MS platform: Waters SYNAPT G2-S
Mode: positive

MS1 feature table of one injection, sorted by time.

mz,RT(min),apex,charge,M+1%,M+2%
1080.989,2.11,2.9e3,-,-,-
836.758,2.11,2.8e3,2,154,-
842.240,2.11,2.4e3,2,163,-
673.620,2.11,2.3e3,-,-,-
1109.620,2.11,2.3e3,-,-,-
853.251,2.11,2.2e3,-,-,-
1124.298,2.11,2.0e3,-,-,-
733.534,2.11,2.0e3,-,-,-
875.517,2.13,5.8e3,2,53,-
859.529,2.13,5.7e3,-,-,-
864.512,2.13,5.2e3,2,73,-
842.500,2.13,4.2e3,2,65,-
699.835,2.13,4.2e3,-,-,-
837.768,2.13,4.1e3,-,-,-
1139.683,2.13,3.9e3,-,-,-
1154.704,2.13,3.7e3,-,-,-
682.425,2.13,3.7e3,-,-,-
1110.676,2.13,3.7e3,-,-,-
691.029,2.13,3.5e3,-,-,-
1131.996,2.13,3.5e3,-,-,-
700.037,2.13,3.4e3,-,-,-
708.840,2.13,3.3e3,-,-,-
1125.351,2.13,3.3e3,-,-,-
673.418,2.13,3.2e3,-,-,-
1147.340,2.13,3.0e3,-,-,-
859.777,2.13,3.0e3,-,-,-
682.625,2.13,2.9e3,-,-,-
1096.000,2.13,2.6e3,-,-,-
699.403,2.13,2.5e3,-,-,-
1162.014,2.13,2.5e3,-,-,-
1160.986,2.13,2.3e3,-,-,-
1145.951,2.13,1.9e3,-,-,-
686.409,2.13,1.8e3,-,-,-
325.211,2.13,1.7e3,-,-,-
686.611,2.13,1.7e3,-,-,-
864.764,2.15,6.0e3,-,-,-
870.535,2.15,5.9e3,-,-,-
717.443,2.15,4.8e3,-,-,-
837.516,2.15,4.6e3,-,-,-
1161.677,2.15,3.8e3,-,-,-
853.505,2.15,3.6e3,2,89,-
1140.029,2.15,3.6e3,-,-,-
848.019,2.15,3.4e3,-,-,-
691.232,2.15,3.4e3,-,-,-
552.501,2.15,3.4e3,-,-,-
730.437,2.15,3.2e3,-,-,-
1132.325,2.15,2.9e3,-,-,-
521.453,2.15,2.9e3,-,-,-
682.225,2.15,2.8e3,-,-,-
1184.043,2.15,2.8e3,-,-,-
871.037,2.15,2.7e3,-,-,-
691.428,2.15,2.6e3,-,-,-
860.028,2.15,2.5e3,-,-,-
700.236,2.15,2.2e3,-,-,-
678.474,2.15,2.2e3,-,-,-
469.351,2.15,1.9e3,-,-,-
612.549,2.15,1.8e3,-,-,-
875.770,2.16,6.1e3,-,-,-
886.523,2.16,5.4e3,2,71,-
908.537,2.16,5.4e3,2,71,-
441.318,2.16,4.3e3,-,-,-
886.775,2.16,4.2e3,-,-,-
717.645,2.16,3.9e3,-,-,-
713.221,2.16,3.6e3,-,-,-
882.043,2.16,3.1e3,-,-,-
809.733,2.16,3.1e3,-,-,-
794.716,2.16,3.0e3,-,-,-
880.748,2.16,3.0e3,-,-,-
1183.357,2.16,2.9e3,3,109,-
1198.726,2.16,2.8e3,-,-,-
1198.031,2.16,2.7e3,-,-,-
806.716,2.16,2.4e3,-,-,-
593.541,2.16,2.4e3,-,-,-
753.468,2.16,2.4e3,-,-,-
1182.999,2.16,2.3e3,-,-,-
713.026,2.16,2.3e3,-,-,-
721.833,2.16,2.2e3,-,-,-
700.425,2.16,1.7e3,-,-,-
892.298,2.18,6.3e3,2,87,-
897.532,2.18,5.7e3,2,71,-
881.292,2.18,5.5e3,2,85,-
908.789,2.18,5.1e3,-,-,-
726.452,2.18,4.7e3,-,-,-
1190.696,2.18,3.9e3,-,-,-
739.237,2.18,3.9e3,-,-,-
708.641,2.18,3.6e3,-,-,-
919.286,2.18,3.6e3,2,155,-
118.086,2.18,3.3e3,-,-,-
913.766,2.18,3.3e3,-,-,-
897.278,2.18,3.2e3,2,151,-
1176.010,2.18,3.0e3,3,108,-
575.500,2.18,2.9e3,-,-,-
1197.671,2.18,2.8e3,-,-,-
637.392,2.18,2.8e3,-,-,-
796.731,2.18,2.7e3,-,-,-
735.456,2.18,2.7e3,-,-,-
767.266,2.18,2.7e3,-,-,-
926.070,2.18,2.6e3,-,-,-
924.774,2.18,2.5e3,-,-,-
1076.302,2.18,2.4e3,-,-,-
374.326,2.18,2.3e3,-,-,-
876.268,2.18,2.2e3,-,-,-
400.376,2.18,2.2e3,-,-,-
1184.387,2.18,2.1e3,-,-,-
952.565,2.20,6.1e3,-,-,-
919.539,2.20,6.1e3,2,67,-
930.800,2.20,6.0e3,-,-,-
925.315,2.20,5.5e3,2,92,-
744.060,2.20,5.1e3,-,-,-
930.548,2.20,4.9e3,2,88,-
338.340,2.20,4.6e3,-,-,-
743.860,2.20,4.4e3,-,-,-
936.821,2.20,4.4e3,-,-,-
744.262,2.20,4.2e3,-,-,-
735.257,2.20,4.1e3,-,-,-
509.453,2.20,4.0e3,1,46,-
903.043,2.20,4.0e3,2,142,-
726.650,2.20,3.9e3,-,-,-
765.658,2.20,3.6e3,-,-,-
739.441,2.20,3.5e3,-,-,-
726.251,2.20,3.4e3,-,-,-
915.063,2.20,3.2e3,-,-,-
563.499,2.20,3.2e3,-,-,-
717.848,2.20,3.1e3,-,-,-
608.381,2.20,3.1e3,-,-,-
941.302,2.20,3.0e3,2,182,-
427.302,2.20,2.8e3,-,-,-
346.320,2.20,2.5e3,-,-,-
782.718,2.20,2.5e3,-,-,-
984.267,2.20,2.5e3,-,-,-
743.429,2.20,2.5e3,-,-,-
823.751,2.20,2.5e3,-,-,-
774.657,2.20,2.3e3,-,-,-
748.245,2.20,2.2e3,-,-,-
455.334,2.20,2.2e3,-,-,-
615.719,2.20,2.1e3,-,-,-
604.533,2.20,2.1e3,-,-,-
547.469,2.20,2.1e3,-,-,-
341.016,2.20,1.8e3,-,-,-
307.226,2.20,1.6e3,-,-,-
958.587,2.21,6.5e3,-,-,-
549.483,2.21,5.8e3,1,46,-
577.515,2.21,5.6e3,-,-,-
786.596,2.21,5.3e3,-,-,-
761.468,2.21,5.3e3,-,-,-
752.865,2.21,5.0e3,-,-,-
969.342,2.21,5.0e3,2,88,-
947.831,2.21,5.0e3,-,-,-
941.555,2.21,4.9e3,2,86,-
952.813,2.21,4.8e3,-,-,-
753.068,2.21,4.2e3,-,-,-
936.053,2.21,4.1e3,-,-,-
808.731,2.21,4.1e3,-,-,-
565.514,2.21,4.1e3,-,-,-
770.676,2.21,4.0e3,-,-,-
535.468,2.21,3.8e3,-,-,-
914.042,2.21,3.7e3,-,-,-
774.462,2.21,3.2e3,-,-,-
761.869,2.21,3.2e3,-,-,-
798.534,2.21,3.0e3,-,-,-
743.646,2.21,3.0e3,-,-,-
953.065,2.21,2.7e3,-,-,-
652.239,2.21,2.6e3,-,-,-
788.488,2.21,2.5e3,-,-,-
810.747,2.21,2.5e3,-,-,-
744.454,2.21,2.4e3,-,-,-
655.100,2.21,2.2e3,-,-,-
634.171,2.21,2.1e3,-,-,-
725.519,2.21,2.0e3,-,-,-
937.563,2.21,1.9e3,-,-,-
637.463,2.21,1.9e3,-,-,-
615.450,2.21,1.8e3,-,-,-
862.780,2.21,1.7e3,-,-,-
768.701,2.21,1.7e3,-,-,-
507.435,2.21,1.6e3,-,-,-
874.775,2.21,1.5e3,-,-,-
980.598,2.23,6.3e3,-,-,-
958.337,2.23,6.1e3,2,69,-
770.475,2.23,6.0e3,-,-,-
732.546,2.23,5.6e3,-,-,-
761.672,2.23,5.5e3,-,-,-
969.595,2.23,5.4e3,-,-,-
974.572,2.23,5.2e3,-,-,-
974.825,2.23,4.7e3,-,-,-
991.607,2.23,4.6e3,-,-,-
779.107,2.23,4.6e3,-,-,-
963.567,2.23,4.5e3,2,67,-
985.830,2.23,4.3e3,-,-,-
734.560,2.23,4.2e3,2,105,-
963.821,2.23,3.9e3,-,-,-
796.892,2.23,3.8e3,-,-,-
770.277,2.23,3.6e3,-,-,-
652.406,2.23,3.6e3,-,-,-
834.748,2.23,3.5e3,-,-,-
805.491,2.23,3.5e3,-,-,-
752.460,2.23,3.4e3,-,-,-
541.258,2.23,3.2e3,-,-,-
758.564,2.23,3.0e3,-,-,-
369.362,2.23,3.0e3,-,-,-
756.852,2.23,2.9e3,-,-,-
